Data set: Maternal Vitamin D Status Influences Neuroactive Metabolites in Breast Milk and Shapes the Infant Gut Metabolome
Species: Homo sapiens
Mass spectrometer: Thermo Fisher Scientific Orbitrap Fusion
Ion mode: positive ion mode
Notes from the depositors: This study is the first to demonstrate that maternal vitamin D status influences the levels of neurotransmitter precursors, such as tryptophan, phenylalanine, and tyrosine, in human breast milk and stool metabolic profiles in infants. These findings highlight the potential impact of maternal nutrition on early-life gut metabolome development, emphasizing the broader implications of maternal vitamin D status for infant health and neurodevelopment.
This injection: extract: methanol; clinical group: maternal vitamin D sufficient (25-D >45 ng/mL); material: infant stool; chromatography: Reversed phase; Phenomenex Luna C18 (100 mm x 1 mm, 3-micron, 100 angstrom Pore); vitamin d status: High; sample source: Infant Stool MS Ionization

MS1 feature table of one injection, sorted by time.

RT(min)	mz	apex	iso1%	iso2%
2.85	148.039	1.5e4	-	-
2.86	163.940	3.3e4	-	-
2.86	379.251	2.8e4	-	-
2.86	522.240	2.5e4	-	-
2.86	104.053	1.9e4	-	-
2.87	286.970	2.6e4	-	-
2.87	199.097	2.0e4	-	-
2.87	280.995	1.9e4	-	-
2.87	141.055	1.6e4	-	-
2.88	133.032	1.1e5	-	-
2.88	217.118	2.4e4	-	-
2.88	389.345	1.8e4	-	-
2.88	133.050	1.6e4	-	-
2.88	405.321	4.6e4	21	-
2.88	403.342	4.4e4	26	-
2.88	355.070	2.5e4	-	-
2.88	428.891	2.4e4	-	-
2.88	295.263	2.3e4	-	-
2.88	257.247	2.2e4	-	-
2.88	281.247	1.7e4	-	-
2.89	265.180	2.2e4	-	-
2.89	446.120	1.9e4	-	-
2.89	221.117	1.6e4	-	-
2.90	159.040	6.6e4	-	-
2.90	447.346	2.0e4	-	-
2.90	206.048	1.8e4	-	-
2.90	169.052	1.6e4	-	-
2.91	343.123	5.4e4	-	-
2.91	118.943	5.0e4	-	-
2.91	365.085	2.3e4	-	-
2.91	288.966	1.7e4	-	-
2.92	238.074	4.7e4	-	-
2.92	273.097	2.4e4	-	-
2.92	121.065	2.0e4	-	-
2.92	217.071	1.6e4	-	-
2.93	344.155	8.1e4	-	-
2.93	309.118	7.5e4	13	-
2.93	489.181	5.9e4	24	-
2.93	368.155	4.3e4	23	-
2.93	167.037	3.2e4	-	-
2.93	239.103	2.3e4	-	-
2.93	172.097	2.0e4	-	-
2.94	245.077	5.4e4	-	-
2.94	277.180	4.6e4	-	-
2.94	439.168	2.8e4	35	-
2.94	212.959	1.6e4	-	-
2.95	189.087	1.2e5	9	-
2.95	172.060	2.8e4	-	-
2.95	189.956	2.6e4	-	-
2.95	361.241	2.0e4	-	-
2.95	209.056	1.6e4	-	-
2.96	190.964	7.2e4	-	-
2.96	371.331	6.4e4	-	-
2.96	529.199	3.1e4	-	-
2.96	283.042	1.8e4	-	-
2.96	371.344	1.8e4	-	-
2.96	205.029	1.6e4	-	-
2.96	206.102	1.6e4	-	-
2.97	371.300	6.6e4	-	-
2.97	178.107	3.2e4	-	-
2.97	290.008	2.6e4	-	-
2.97	495.156	2.4e4	-	-
2.97	477.146	2.0e4	-	-
2.97	187.985	1.6e4	-	-
2.98	233.982	1.2e5	8	-
2.98	207.966	3.7e4	-	-
2.98	159.014	1.8e4	-	-
2.98	324.014	1.7e4	-	-
2.98	177.087	3.9e4	-	-
2.98	447.099	2.4e4	-	-
2.98	140.987	2.2e4	-	-
2.98	230.982	1.8e4	-	-
2.99	366.139	1.8e4	-	-
3.00	102.091	5.5e4	-	-
3.00	446.096	4.8e4	-	-
3.00	402.010	2.5e4	35	-
3.01	316.103	2.2e4	-	-
3.01	357.984	1.5e4	-	-
3.02	236.113	6.2e4	-	-
3.02	142.025	4.4e4	-	-
3.02	102.055	4.0e4	-	-
3.02	330.997	1.9e4	-	-
3.03	352.124	1.1e5	14	-
3.03	371.300	5.3e4	-	-
3.03	349.099	4.3e4	-	-
3.03	168.028	3.6e4	-	-
3.03	334.113	2.3e4	-	-
3.04	331.088	5.2e4	-	-
3.04	170.033	4.9e4	-	-
3.04	315.093	3.4e4	-	-
3.04	353.059	2.5e4	-	-
3.04	346.124	2.3e4	-	-
3.05	333.104	4.3e4	-	-
3.05	268.960	4.3e4	-	-
3.05	217.082	3.4e4	-	-
3.05	465.110	2.2e4	-	-
3.05	192.033	2.1e4	-	-
3.06	284.043	2.3e4	-	-
3.06	302.054	3.2e4	-	-
3.07	152.057	6.3e4	-	-
3.09	177.956	1.9e4	-	-
3.10	371.300	6.2e4	-	-
3.11	279.101	2.2e4	-	-
3.12	200.972	2.8e4	-	-
3.12	138.043	2.4e4	-	-
3.12	131.034	2.4e4	-	-
3.14	371.329	6.9e4	-	-
3.16	384.150	7.2e4	17	-
3.16	145.061	1.9e4	-	-
3.17	138.049	8.5e4	-	-
3.18	318.120	5.0e4	16	-
3.19	166.058	4.0e4	-	-
3.20	137.079	2.8e4	-	-
3.22	162.058	1.9e4	-	-
3.22	645.179	1.7e4	-	-
3.23	147.044	6.6e4	12	-
3.23	403.171	2.4e4	-	-
3.23	518.025	1.8e4	-	-
3.25	123.044	9.7e4	-	-
3.25	119.049	4.7e4	-	-
3.25	552.389	3.2e4	-	-
3.25	137.060	1.7e4	-	-
3.28	258.108	3.7e4	-	-
3.28	135.945	2.1e4	-	-
3.28	245.982	1.7e4	-	-
3.29	357.129	1.5e4	-	-
3.30	176.055	4.9e4	-	-
3.31	158.045	2.1e4	-	-
3.35	371.301	5.9e4	31	-
3.40	371.329	7.0e4	-	-
3.41	220.082	3.3e4	-	-
3.41	208.064	2.0e4	-	-
3.44	503.413	2.3e4	-	-
3.45	371.367	1.6e4	-	-
3.45	371.331	6.0e4	-	-
3.45	371.339	2.9e4	-	-
3.45	374.108	1.7e4	-	-
3.47	410.014	5.2e4	-	-
3.47	292.954	1.8e4	-	-
3.48	502.410	7.7e4	-	-
3.48	276.108	1.5e4	-	-
3.49	187.097	1.7e4	-	-
3.49	371.301	6.0e4	26	-
3.51	147.029	6.6e4	-	-
3.51	274.092	3.4e4	-	-
3.51	226.056	2.6e4	-	-
3.51	292.959	2.0e4	-	-
3.53	242.982	4.3e4	-	-
3.53	230.990	3.1e4	-	-
3.53	259.092	2.1e4	-	-
3.53	371.264	1.5e4	-	-
3.53	210.061	1.0e5	7	-
3.53	324.129	5.3e4	-	-
3.53	289.956	2.0e4	-	-
3.54	139.003	4.2e4	-	-
3.54	157.013	4.0e4	-	-
3.55	215.016	5.7e4	-	-
3.55	111.008	2.1e4	-	-
3.56	437.972	1.3e5	17	-
3.56	411.022	2.2e4	-	-
3.56	289.980	2.1e4	-	-
3.56	201.956	2.1e4	-	-
3.57	129.018	9.7e4	-	-
3.58	175.024	7.4e4	-	-
3.58	287.980	5.5e4	-	-
3.58	322.077	5.1e4	-	-
3.59	193.034	7.3e4	8	-
3.59	345.068	4.0e4	-	-
3.59	309.962	1.7e4	-	-
3.59	372.304	1.6e4	-	-
3.60	154.025	1.9e4	-	-
3.62	154.038	1.6e4	-	-
3.62	219.966	3.3e4	-	-
3.64	438.980	2.1e4	-	-
3.64	245.077	5.2e4	-	-
3.64	264.108	4.8e4	-	-
3.66	157.061	1.7e4	-	-
3.66	225.112	1.5e4	-	-
3.67	162.076	4.0e4	-	-
3.70	234.117	1.2e5	-	-
3.70	216.087	3.1e4	-	-
3.71	371.292	1.5e4	-	-
3.71	371.336	2.6e4	-	-
3.71	139.050	1.6e4	-	-
3.71	371.366	1.5e4	-	-
3.72	104.071	1.7e4	-	-
3.75	371.301	6.4e4	27	-
3.75	205.086	2.6e4	-	-
3.77	235.117	1.5e4	-	-
3.89	371.329	7.4e4	-	-
3.92	371.345	1.7e4	-	-
3.96	363.972	1.5e4	-	-
3.97	172.060	3.6e4	-	-
3.99	364.980	1.7e4	-	-
4.00	372.304	1.7e4	-	-
4.03	218.959	2.8e4	-	-
4.03	319.982	1.7e4	-	-
4.03	169.052	1.6e4	-	-
4.04	371.301	6.6e4	-	-
4.05	337.022	1.7e4	-	-
4.08	260.076	3.7e4	-	-
4.08	151.024	1.5e4	-	-
4.09	171.102	2.3e4	-	-
4.10	213.980	1.9e4	-	-
4.13	169.035	1.9e4	-	-
4.15	151.112	2.2e4	-	-
4.15	369.300	2.0e4	-	-
4.19	275.124	2.9e4	-	-
4.20	169.035	1.8e4	-	-
4.23	168.055	2.1e4	-	-
4.33	371.301	7.4e4	26	-
4.35	371.263	1.5e4	-	-
4.37	225.060	1.6e4	-	-
4.38	372.304	1.6e4	-	-
4.39	393.983	1.7e4	-	-
4.43	246.097	8.3e4	-	-
4.43	221.154	1.8e4	-	-
4.44	180.102	1.7e4	-	-
4.45	213.112	1.7e4	-	-
4.46	372.304	2.0e4	-	-
4.47	176.092	4.0e4	-	-
4.49	242.183	1.6e4	-	-
4.51	264.090	1.1e5	12	-
4.51	199.083	1.5e4	-	-
4.53	372.304	1.6e4	-	-
4.56	157.122	2.1e4	-	-
4.57	371.301	7.2e4	-	-
4.57	185.154	1.9e4	-	-
4.65	129.091	2.0e4	-	-
4.67	225.149	1.6e4	-	-
4.68	157.086	2.0e4	-	-
4.69	371.301	6.2e4	-	-
4.71	385.295	2.3e4	-	-
4.71	199.133	1.5e4	-	-
4.73	352.124	1.7e4	-	-
4.76	195.102	1.9e4	-	-
4.77	371.301	7.4e4	-	-
4.78	221.092	1.7e4	-	-
4.81	171.102	2.3e4	-	-
4.81	371.364	1.7e4	-	-
4.88	259.092	2.5e4	-	-
4.88	372.304	1.8e4	-	-
4.91	197.117	1.9e4	-	-
4.92	143.070	1.7e4	-	-
4.93	252.073	1.0e5	11	-
4.97	371.329	5.6e4	-	-
4.99	638.287	2.1e4	-	-
5.01	371.264	1.9e4	-	-
5.04	371.365	1.6e4	-	-
5.06	213.185	1.8e4	-	-
5.08	371.301	6.3e4	-	-
5.08	181.086	2.0e4	-	-
5.15	371.329	7.8e4	-	-
5.19	127.050	6.1e4	-	-
5.21	371.366	1.9e4	-	-
5.24	371.300	7.0e4	-	-
5.24	593.157	1.9e4	-	-
5.30	123.117	1.9e4	-	-
5.32	171.102	2.5e4	-	-
5.33	400.350	2.0e4	-	-
5.40	113.035	2.3e4	-	-
5.43	372.304	1.8e4	-	-
5.45	217.107	2.6e4	-	-
5.46	241.143	1.6e4	-	-
5.49	372.304	1.7e4	-	-
5.50	151.061	2.9e4	-	-
5.50	371.264	1.6e4	-	-
5.57	371.336	2.7e4	-	-
5.61	371.300	7.1e4	-	-
5.65	420.319	2.5e4	-	-
5.68	372.304	1.6e4	-	-
5.70	267.268	1.7e4	-	-
5.71	164.948	3.1e4	-	-
5.71	294.118	2.2e4	-	-
5.71	276.108	1.9e4	-	-
5.71	371.265	1.8e4	-	-
5.72	180.088	5.1e4	-	-
5.72	269.247	1.6e4	-	-
5.75	209.117	1.6e4	-	-
5.77	209.154	1.8e4	-	-
5.77	193.122	1.6e4	-	-
5.84	215.139	1.8e4	-	-
5.84	150.044	1.8e4	-	-
5.86	371.329	7.3e4	-	-
5.91	172.060	2.3e4	-	-
5.96	153.066	2.3e4	-	-
5.98	190.071	6.2e4	9	-
5.98	137.096	1.7e4	-	-
5.98	371.367	1.5e4	-	-
6.04	372.304	1.7e4	-	-
6.05	239.128	1.7e4	-	-
6.13	238.107	2.5e4	-	-
6.13	372.304	1.6e4	-	-
6.16	371.301	7.4e4	24	-
6.17	169.035	2.2e4	-	-
6.17	181.951	1.8e4	-	-
6.19	143.959	2.1e4	-	-
6.22	371.264	1.6e4	-	-
6.23	136.953	4.4e4	-	-
6.24	299.062	1.7e4	-	-
6.25	183.138	1.7e4	-	-
6.25	161.970	3.6e4	-	-
6.29	371.301	6.1e4	-	-
6.30	213.149	1.9e4	-	-
6.36	372.304	1.6e4	-	-
6.39	281.968	2.9e4	-	-
6.39	282.976	2.9e4	-	-
6.39	156.040	2.4e4	-	-
6.40	199.046	6.8e4	-	-
6.40	324.003	3.9e4	-	-
6.40	365.095	2.1e4	-	-
6.40	308.215	2.0e4	-	-
6.40	371.293	1.9e4	-	-
6.40	371.365	1.5e4	-	-
6.41	135.945	3.0e4	-	-
6.43	371.331	7.7e4	-	-
6.44	182.043	5.1e4	-	-
6.45	319.114	4.5e4	-	-
6.46	300.987	1.9e4	-	-
6.48	184.048	1.8e4	-	-
6.48	371.365	1.7e4	-	-
6.53	372.304	1.6e4	-	-
6.56	171.102	2.3e4	-	-
6.59	262.038	3.6e4	-	-
6.60	367.150	2.5e4	-	-
6.62	186.981	3.4e4	-	-
6.62	241.216	1.7e4	-	-
6.64	371.301	7.0e4	23	-
6.65	171.102	2.4e4	-	-
6.69	257.113	5.5e4	15	-
6.71	163.940	5.6e4	-	-
6.71	185.117	2.4e4	-	-
6.73	140.996	1.7e4	-	-
6.80	371.292	1.9e4	-	-
6.80	118.967	1.8e4	-	-
6.80	372.304	1.6e4	-	-
6.83	116.972	3.8e4	-	-
6.88	372.304	1.7e4	-	-
6.91	371.301	5.6e4	-	-
6.92	184.986	7.8e4	-	-
6.95	372.304	1.6e4	-	-
6.98	371.264	1.8e4	-	-
7.00	166.090	1.7e4	-	-
7.03	166.082	1.6e4	-	-
7.04	182.081	2.2e4	-	-
7.05	210.076	2.1e4	-	-
7.07	371.332	4.6e4	-	-
7.08	103.054	4.5e4	-	-
7.09	131.049	2.3e4	-	-
7.09	536.394	2.1e4	-	-
7.10	182.067	4.3e4	-	-
7.11	139.963	1.9e4	-	-
7.12	149.060	3.6e4	-	-
7.26	371.301	6.4e4	24	-
7.35	371.329	5.9e4	-	-
7.38	159.969	1.1e5	-	-
7.40	371.301	7.3e4	26	-
7.40	371.366	1.6e4	-	-
7.47	371.329	5.4e4	-	-
7.49	137.046	2.3e4	-	-
7.52	371.301	7.4e4	-	-
7.54	331.156	4.1e4	-	-
7.56	184.055	2.0e4	-	-
7.57	182.043	1.8e4	-	-
7.61	199.046	2.5e4	-	-
7.61	372.304	1.6e4	-	-
7.62	340.161	3.5e4	-	-
7.64	282.976	2.4e4	-	-
7.70	371.329	6.8e4	-	-
7.71	371.301	6.8e4	-	-
7.74	344.990	1.8e4	-	-
7.75	247.129	9.8e4	-	-
7.76	209.044	4.4e4	-	-
7.80	372.304	1.8e4	-	-
7.81	371.366	1.6e4	-	-
7.84	171.102	2.3e4	-	-
7.89	371.340	2.1e4	-	-
7.94	150.058	1.9e4	-	-
7.99	295.096	1.7e4	-	-
7.99	460.363	1.6e4	-	-
8.00	371.301	5.8e4	27	-
8.01	129.055	1.2e5	-	-
8.06	371.365	1.7e4	-	-
8.10	371.332	5.2e4	-	-
8.18	371.301	6.5e4	24	-
8.23	406.125	1.8e4	-	-
8.26	371.336	3.1e4	-	-
8.26	310.150	2.2e4	-	-
8.26	371.343	1.7e4	-	-
8.27	129.055	1.3e5	-	-
8.29	338.164	3.7e4	-	-
8.30	347.169	4.5e4	-	-
8.30	371.366	1.8e4	-	-
8.31	190.107	2.2e4	-	-
8.39	383.677	1.7e4	-	-
8.44	371.301	6.7e4	26	-
8.48	371.335	3.8e4	-	-
8.54	371.301	7.3e4	-	-
8.54	247.129	5.6e4	-	-
8.56	131.082	7.4e4	-	-
